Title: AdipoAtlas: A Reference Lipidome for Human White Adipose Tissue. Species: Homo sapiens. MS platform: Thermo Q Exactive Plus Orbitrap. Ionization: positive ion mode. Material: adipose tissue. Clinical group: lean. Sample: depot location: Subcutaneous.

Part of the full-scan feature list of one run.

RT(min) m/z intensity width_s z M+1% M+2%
14.92 159.011 1.5e6 7 - - -
14.92 483.647 6.4e5 38 - - -
14.93 184.073 9.9e5 10 - - -
14.94 705.525 1.6e6 18 - - -
14.95 214.084 1.3e6 6 - - -
14.97 704.522 4.0e6 18 - - -
14.97 522.428 3.7e6 13 1 32 -
14.97 177.055 1.8e6 2 - - -
14.97 991.925 1.1e6 9 1 24 -
14.98 146.980 4.4e6 6 - - -
15.00 530.441 8.7e5 10 - - -
15.00 574.441 5.0e5 11 - - -
15.00 103.956 1.3e6 12 - - -
15.01 214.095 1.1e6 6 1 12 -
15.02 989.919 5.4e6 9 1 63 -
15.02 146.980 4.3e6 2 - - -
15.04 177.055 1.7e6 6 - - -
15.04 159.011 1.6e6 7 - - -
15.04 125.986 9.5e5 41 - - -
15.04 223.096 9.3e5 7 - - -
15.05 508.461 1.9e6 12 - - -
15.05 754.538 1.6e6 12 - - -
15.05 483.981 6.3e5 40 - - -
15.06 114.092 1.5e6 20 - - -
15.06 214.084 1.3e6 6 - - -
15.06 159.030 6.9e5 10 - - -
15.07 755.541 6.9e5 13 - - -
15.08 146.980 4.3e6 15 - - -
15.11 469.365 4.4e6 10 1 29 6
15.12 149.023 1.9e6 31 - - -
15.12 214.084 1.3e6 6 - - -
15.12 105.954 6.3e5 72 - - -
15.13 141.000 4.1e6 7 - - -
15.13 407.328 1.1e6 9 1 28 -
15.13 160.023 5.6e5 17 - - -
15.14 781.557 2.6e6 15 1 24 -
15.14 830.569 1.7e6 12 1 53 15
15.14 109.065 8.0e5 10 - - -
15.15 159.011 1.5e6 5 - - -
15.15 447.383 5.0e5 11 - - -
15.17 780.553 4.8e6 16 - - -
15.17 439.350 1.1e6 12 - - -
15.17 698.498 6.8e5 9 1 52 15
15.18 223.096 9.3e5 8 - - -
15.19 214.084 1.2e6 8 - - -
15.21 114.092 1.4e6 28 - - -
15.21 415.357 1.3e6 10 - - -
15.21 214.095 1.1e6 18 1 12 -
15.21 220.934 8.1e5 29 - - -
15.23 416.365 4.7e6 11 1 31 -
15.23 438.347 3.5e6 11 - - -
15.24 454.321 8.6e5 13 1 29 12
15.25 220.934 8.4e5 10 - - -
15.27 226.951 2.2e6 32 - - -
15.27 214.096 1.0e6 2 - - -
15.28 159.011 1.5e6 13 - - -
15.28 103.956 1.1e6 6 - - -
15.28 223.096 9.0e5 8 - - -
15.29 677.559 1.0e6 13 1 34 10
15.29 732.544 9.4e5 25 - - -
15.30 752.519 8.8e5 26 1 46 -
15.30 158.964 6.5e5 59 - - -
15.32 141.000 3.9e6 7 - - -
15.32 214.095 1.0e6 7 - - -
15.34 149.023 1.7e6 9 - - -
15.34 125.986 9.2e5 9 - - -
15.35 218.129 2.7e6 10 1 14 -
15.35 177.055 1.9e6 14 - - -
15.36 675.480 5.2e5 9 - - -
15.37 214.084 1.1e6 11 - - -
15.38 146.980 4.1e6 13 - - -
15.38 141.000 4.1e6 9 - - -
15.41 125.986 8.1e5 2 - - -
15.41 184.073 6.9e5 6 - - -
15.42 223.096 9.3e5 2 - - -
15.45 807.572 3.8e6 17 1 27 5
15.45 711.541 2.8e6 12 1 39 -
15.45 778.535 1.8e6 16 1 34 -
15.45 184.073 8.9e5 5 - - -
15.45 846.522 7.8e5 16 - - -
15.46 226.951 1.9e6 6 - - -
15.47 507.402 3.2e6 11 1 28 -
15.47 828.551 1.3e6 13 1 47 12
15.47 467.410 8.7e5 11 1 40 -
15.47 523.376 7.5e5 11 1 31 12
15.47 502.446 7.1e5 10 1 28 -
15.48 214.095 1.2e6 7 - - -
15.49 214.084 1.4e6 7 - - -
15.49 103.956 1.3e6 9 - - -
15.51 214.095 1.1e6 3 - - -
15.52 214.085 1.3e6 5 - - -
15.55 220.935 8.5e5 15 - - -
15.56 141.000 3.9e6 6 - - -
15.56 214.084 1.2e6 6 - - -
15.58 662.532 6.2e5 10 1 37 -
15.58 146.980 4.0e6 11 - - -
15.59 103.956 1.3e6 9 - - -
15.59 399.362 5.7e5 11 - - -
15.61 528.462 2.1e6 12 - - -
15.61 493.425 1.5e6 12 1 33 -
